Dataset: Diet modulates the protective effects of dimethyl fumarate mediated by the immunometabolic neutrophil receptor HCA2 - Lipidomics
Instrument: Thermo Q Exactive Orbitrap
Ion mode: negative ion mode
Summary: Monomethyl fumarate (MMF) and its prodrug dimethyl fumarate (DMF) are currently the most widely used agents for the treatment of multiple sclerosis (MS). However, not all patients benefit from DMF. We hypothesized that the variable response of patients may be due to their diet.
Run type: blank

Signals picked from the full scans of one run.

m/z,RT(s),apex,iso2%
1304.473,506,3.6e5,26
1372.460,506,2.1e5,19
1440.448,506,1.6e5,-
1022.497,506,1.4e5,38
1090.484,506,1.3e5,53
886.521,506,1.3e5,41
1318.489,506,1.3e5,-
1508.433,506,1.2e5,-
954.509,506,1.1e5,-
1250.501,506,1.1e5,-
1158.470,506,1.1e5,40
1114.527,506,1.1e5,-
895.544,506,1.0e5,-
1294.446,506,1.0e5,45
1362.429,506,9.1e4,-
913.540,506,8.5e4,-
1049.513,506,8.5e4,-
1064.463,508,1.1e5,-
1132.448,508,9.0e4,-
1226.457,508,8.2e4,46
1112.545,517,2.5e5,45
1395.526,517,1.6e5,-
1462.511,517,1.5e5,-
1408.538,517,1.1e5,-
1025.253,517,8.3e4,-
800.630,519,1.6e5,-
1578.232,519,1.4e5,-
1207.548,519,1.4e5,-
1316.506,519,1.4e5,-
1340.550,519,1.3e5,-
894.650,519,1.1e5,-
1002.573,519,8.8e4,-
1098.612,519,8.3e4,-
721.610,520,5.2e5,-
996.555,520,2.6e5,-
1064.543,520,2.5e5,35
1132.529,520,2.4e5,-
928.568,520,2.2e5,-
980.581,520,1.8e5,-
950.549,520,1.7e5,-
